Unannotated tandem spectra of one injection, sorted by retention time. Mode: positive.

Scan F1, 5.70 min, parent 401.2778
less abundant (15-50%): [95.087, 111.007, 117.958, 132.976, 164.958, 165.999, 258.099, 264.270, 265.942, 265.964, 266.126, 287.150, 290.989, 305.010, 309.946, 319.943, 327.153, 347.789, 357.169, 358.236, 362.890, 378.232, 393.973]
abundant (50-100%): [360.020, 367.002, 399.260]

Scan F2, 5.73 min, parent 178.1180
low abundance (0-15%): [100.996, 167.018]
less abundant (15-50%): [91.056, 119.047]
abundant (50-100%): [178.121]

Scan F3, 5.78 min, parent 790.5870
low abundance (0-15%): [101.096, 184.072, 291.209, 399.041, 586.890, 597.215, 622.032, 721.017]
less abundant (15-50%): [115.063, 117.092, 159.008, 168.047, 169.026, 177.129, 189.113, 321.800, 579.073, 728.117]
abundant (50-100%): [175.134, 790.594]

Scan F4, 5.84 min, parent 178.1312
less abundant (15-50%): [120.052, 121.053, 153.935]
abundant (50-100%): [119.049]

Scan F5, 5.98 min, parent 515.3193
low abundance (0-15%): [125.059, 127.049, 145.060, 157.137, 179.006, 210.124, 220.057, 259.233, 273.052, 277.211, 294.211, 318.936, 380.134, 411.268, 452.960, 457.138, 468.997, 471.317, 487.024, 512.942]
abundant (50-100%): [515.319]

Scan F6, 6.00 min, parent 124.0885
low abundance (0-15%): [78.036, 82.019, 97.070, 113.969]
abundant (50-100%): [124.087]

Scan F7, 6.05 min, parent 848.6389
less abundant (15-50%): [232.175, 403.014, 449.998, 453.086, 457.193, 466.354, 741.252, 831.632]
abundant (50-100%): [117.091, 126.029, 159.137, 170.961, 175.123, 304.931, 350.261, 392.737, 523.395, 813.163, 832.597]

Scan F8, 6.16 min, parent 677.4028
low abundance (0-15%): [87.044, 115.077, 138.987, 177.021, 187.143, 229.920, 240.121, 344.227, 365.164, 388.818, 398.209, 453.863, 487.268, 503.316, 515.311, 543.061, 557.234, 580.986, 593.069, 617.515, 631.392, 674.448]
abundant (50-100%): [677.408]

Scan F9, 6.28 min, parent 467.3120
low abundance (0-15%): [99.081, 109.102, 149.131, 159.100, 163.155, 167.109, 177.114, 233.176, 291.215, 303.183, 309.058, 384.761, 417.723, 435.036, 464.176]
abundant (50-100%): [467.307]

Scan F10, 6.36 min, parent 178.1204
low abundance (0-15%): [120.055, 120.960, 138.106, 148.090]
less abundant (15-50%): [119.051]
abundant (50-100%): [178.123]

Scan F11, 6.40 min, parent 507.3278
low abundance (0-15%): [155.073, 242.063, 255.059, 259.974, 261.112, 282.276, 295.239, 344.179, 384.857, 443.988, 455.164, 463.276, 504.393, 505.296]
abundant (50-100%): [507.323]

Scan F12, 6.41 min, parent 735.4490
low abundance (0-15%): [87.041, 167.998, 203.132, 205.139, 241.104, 245.931, 340.721, 388.871, 445.029, 459.256, 524.017, 597.365, 689.447, 689.544, 715.336, 732.485, 733.612]
abundant (50-100%): [735.449]

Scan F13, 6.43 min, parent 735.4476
low abundance (0-15%): [87.045, 221.081, 237.136, 397.043, 439.027, 453.300, 513.129, 525.736, 573.363, 622.759, 631.364, 663.094, 689.423, 690.442, 716.825, 732.900, 733.368]
abundant (50-100%): [735.450]

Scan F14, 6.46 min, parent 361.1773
low abundance (0-15%): [111.076, 237.151, 257.140, 301.123, 343.058, 344.100, 359.096, 359.207]
less abundant (15-50%): [133.031]
abundant (50-100%): [361.176]

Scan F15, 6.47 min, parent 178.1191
less abundant (15-50%): [136.076, 158.959]
abundant (50-100%): [119.049]

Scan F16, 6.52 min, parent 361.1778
low abundance (0-15%): [109.002, 128.954, 177.125, 179.104, 195.095, 195.123, 237.970, 269.229, 279.250, 300.261, 327.270, 340.160, 359.173, 359.236]
abundant (50-100%): [361.177]

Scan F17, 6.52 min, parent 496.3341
low abundance (0-15%): [157.124, 168.032, 215.144, 258.107, 271.138, 277.211, 278.807, 291.226, 373.857, 420.247, 435.820, 441.210, 442.805, 481.260, 493.282, 494.285, 494.327, 494.370]
less abundant (15-50%): [494.562]
abundant (50-100%): [496.329]

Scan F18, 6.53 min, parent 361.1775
low abundance (0-15%): [95.016, 137.129, 163.076, 166.171, 216.979, 267.948, 280.263, 305.937, 314.039, 327.272, 331.163, 339.781, 343.246, 359.260]
abundant (50-100%): [361.177]

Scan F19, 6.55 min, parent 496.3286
low abundance (0-15%): [89.056, 133.079, 199.129, 216.146, 225.013, 234.168, 292.217, 311.246, 341.109, 367.261, 395.977, 412.995, 437.187, 438.199, 443.389, 451.941, 489.977, 493.212]
abundant (50-100%): [496.330]

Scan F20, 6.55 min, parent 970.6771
low abundance (0-15%): [173.118, 231.196, 252.144, 286.979, 313.183, 343.201, 373.276, 374.060, 381.245, 463.212, 551.977, 607.211, 612.215, 614.918, 621.003, 635.121, 777.414, 851.534, 902.452, 906.013, 961.643, 967.375]
abundant (50-100%): [970.672]

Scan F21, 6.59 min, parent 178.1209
low abundance (0-15%): [114.972, 131.977, 146.958, 148.084]
less abundant (15-50%): [119.049]
abundant (50-100%): [178.122]

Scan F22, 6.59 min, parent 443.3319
low abundance (0-15%): [127.112, 139.152, 145.102, 395.208, 413.066, 437.304]
abundant (50-100%): [443.339]

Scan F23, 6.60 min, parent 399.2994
less abundant (15-50%): [186.948]
abundant (50-100%): [98.986, 115.959, 117.070, 143.013, 156.177, 178.998, 183.957, 207.922, 220.029, 231.132, 287.032, 296.307, 301.867, 377.990, 379.310, 397.287]

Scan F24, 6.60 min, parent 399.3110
low abundance (0-15%): [111.045, 115.954, 128.019, 131.049, 131.976, 133.973, 156.944, 167.007, 272.100, 289.124, 336.988, 341.175, 352.314, 356.215, 368.998, 379.299, 379.331, 381.031, 384.330, 396.991, 397.284]
abundant (50-100%): [399.307]

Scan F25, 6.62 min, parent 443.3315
low abundance (0-15%): [117.095, 151.150, 161.137, 287.042, 326.306, 340.860, 342.013, 369.149, 379.167, 441.065, 441.318, 441.492, 441.826]
abundant (50-100%): [443.333]

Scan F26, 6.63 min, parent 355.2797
low abundance (0-15%): [83.085, 101.041, 103.077, 117.073, 119.084, 125.031, 135.083, 137.123, 153.067, 173.099, 181.062, 225.135, 282.196, 289.026, 289.261, 295.295, 319.294, 331.239, 334.309, 349.314, 353.262]
less abundant (15-50%): [331.307, 332.305]
abundant (50-100%): [355.282]

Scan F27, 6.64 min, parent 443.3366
low abundance (0-15%): [130.077, 147.086, 151.110, 200.946, 216.981, 233.169, 278.149, 317.211, 441.298]
abundant (50-100%): [443.336]

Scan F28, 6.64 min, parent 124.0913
abundant (50-100%): [84.043, 100.023]

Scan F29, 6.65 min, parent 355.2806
low abundance (0-15%): [77.005, 89.043, 127.087, 132.067, 135.075, 147.084, 200.031, 209.172, 313.259, 313.299, 315.164, 332.303, 350.315, 351.101, 352.309, 353.296]
less abundant (15-50%): [331.301, 333.312]
abundant (50-100%): [355.284]

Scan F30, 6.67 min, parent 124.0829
low abundance (0-15%): [99.946]
abundant (50-100%): [124.086]

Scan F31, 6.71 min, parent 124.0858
low abundance (0-15%): [83.058, 110.937]
abundant (50-100%): [124.086]

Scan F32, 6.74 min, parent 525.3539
less abundant (15-50%): [177.114, 221.141, 240.155, 247.138, 318.962, 327.205, 329.189, 331.211, 381.084, 385.280, 453.188, 466.378, 477.341, 483.158, 488.341, 495.834, 508.976, 509.406, 511.416, 517.382, 523.289]
abundant (50-100%): [111.007, 117.089, 183.215, 215.142, 510.405, 522.895]

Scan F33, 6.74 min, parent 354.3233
low abundance (0-15%): [164.925, 254.141, 299.858]
less abundant (15-50%): [75.025, 93.035, 95.015, 99.063, 107.044, 113.076, 131.096, 225.258, 255.133, 313.295, 314.294, 318.952, 333.297, 349.308, 352.173, 354.321]
abundant (50-100%): [331.304]

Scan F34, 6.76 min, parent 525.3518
low abundance (0-15%): [146.110, 177.115, 183.210, 224.176, 242.281, 283.164, 285.181, 305.247, 327.202, 332.074, 335.172, 363.007, 391.799, 447.297, 487.975, 509.421, 510.414, 515.370, 522.608]
less abundant (15-50%): [89.061, 117.091]
abundant (50-100%): [525.348]

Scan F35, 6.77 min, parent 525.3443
less abundant (15-50%): [89.060, 98.915, 99.080, 106.963, 164.920, 212.019, 233.166, 244.165, 282.273, 328.201, 332.840, 333.046, 356.279, 419.729, 452.530, 503.213]
abundant (50-100%): [81.033, 117.089, 133.086, 133.972, 175.139, 186.126, 360.261, 409.300, 509.413]

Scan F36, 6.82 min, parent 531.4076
less abundant (15-50%): [195.884, 201.048, 237.013, 244.122, 356.296, 389.185, 469.299, 475.303, 485.350, 513.398, 528.413]
abundant (50-100%): [164.924, 177.114, 184.966, 242.292, 291.232, 460.125]

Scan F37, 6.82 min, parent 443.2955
less abundant (15-50%): [383.250, 399.241, 425.311]
abundant (50-100%): [87.043, 121.100, 142.948, 169.037, 308.682]

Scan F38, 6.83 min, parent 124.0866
low abundance (0-15%): [84.055]
abundant (50-100%): [124.087]

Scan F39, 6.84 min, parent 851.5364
low abundance (0-15%): [203.030, 217.099, 226.114, 228.032, 256.818, 284.165, 299.260, 329.187, 330.943, 331.879, 370.777, 388.998, 477.831, 521.154, 604.404, 734.321, 747.467, 747.555, 760.117, 795.088, 805.531, 806.546, 815.340, 847.598, 848.476, 849.218, 849.601]
abundant (50-100%): [851.533]

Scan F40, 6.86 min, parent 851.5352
low abundance (0-15%): [146.114, 177.110, 226.118, 272.119, 272.915, 306.672, 322.054, 361.030, 437.197, 439.198, 517.126, 562.340, 601.521, 705.444, 759.537, 798.850, 805.533, 807.521, 808.005, 817.596, 827.039, 839.186, 847.578, 848.588]
less abundant (15-50%): [87.044]
abundant (50-100%): [851.536]

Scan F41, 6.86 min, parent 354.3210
less abundant (15-50%): [117.070, 117.094, 131.092, 214.906, 264.092, 273.157, 296.271, 306.964, 313.287, 331.266, 332.317, 349.316, 349.851]
abundant (50-100%): [354.322]

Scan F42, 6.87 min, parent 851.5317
low abundance (0-15%): [87.043, 130.990, 146.981, 157.099, 189.113, 225.112, 241.103, 276.006, 299.258, 355.124, 399.277, 411.303, 413.279, 531.250, 629.387, 637.275, 648.405, 749.505, 805.539, 806.558, 819.344, 831.166, 836.895, 847.590, 848.512, 848.595]
abundant (50-100%): [851.533]

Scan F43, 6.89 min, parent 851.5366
low abundance (0-15%): [87.044, 98.916, 159.921, 205.140, 255.157, 269.102, 299.180, 415.210, 486.839, 525.495, 525.950, 584.969, 596.632, 661.242, 798.049, 805.525, 806.546, 814.902, 819.648, 847.554, 848.582]
abundant (50-100%): [851.535]

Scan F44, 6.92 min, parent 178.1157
less abundant (15-50%): [120.051, 151.969, 160.955]
abundant (50-100%): [119.050]

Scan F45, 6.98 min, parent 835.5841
low abundance (0-15%): [159.030, 195.039, 251.933, 296.973, 313.051, 399.122, 419.279, 435.304, 473.091, 509.488, 576.766, 649.029, 690.941, 722.878, 817.379, 821.951, 832.984]
abundant (50-100%): [835.577]

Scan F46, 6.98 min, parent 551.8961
less abundant (15-50%): [87.044, 99.113, 133.082, 157.124, 175.134, 186.125, 207.077, 319.208, 351.890, 371.241, 389.255, 391.243, 465.372, 507.377, 533.027, 537.341, 543.893, 548.481, 549.828]
abundant (50-100%): [117.087, 215.145, 233.177]

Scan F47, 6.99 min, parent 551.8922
low abundance (0-15%): [222.881, 273.160, 458.812]
less abundant (15-50%): [100.083, 142.946, 145.035, 158.130, 164.915, 164.931, 186.124, 266.147, 291.216, 311.215, 319.122, 333.149, 349.264, 358.001, 389.245, 390.778, 413.194, 447.300, 513.015, 517.405, 543.880, 550.314, 551.885]
abundant (50-100%): [117.093, 175.138]

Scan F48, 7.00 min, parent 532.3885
low abundance (0-15%): [99.080, 119.099, 129.973, 136.101, 146.115, 159.138, 166.127, 171.104, 231.094, 242.270, 252.193, 272.795, 337.817, 368.978, 401.191, 407.310, 425.309, 465.156, 466.979, 492.989, 514.305, 523.416, 530.318, 530.842]
less abundant (15-50%): [137.110, 175.134, 291.223]
abundant (50-100%): [117.090]

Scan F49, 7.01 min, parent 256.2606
low abundance (0-15%): [88.076, 135.117, 150.139, 151.995, 213.095, 241.094]
abundant (50-100%): [256.262]

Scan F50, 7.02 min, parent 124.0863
low abundance (0-15%): [80.048]
abundant (50-100%): [124.086]

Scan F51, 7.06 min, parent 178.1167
less abundant (15-50%): [121.064]
abundant (50-100%): [119.049, 137.108]

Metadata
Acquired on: maXis
Study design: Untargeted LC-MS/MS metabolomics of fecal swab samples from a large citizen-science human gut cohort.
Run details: run type: blank
Title: AmericanGut3K dataset
Repository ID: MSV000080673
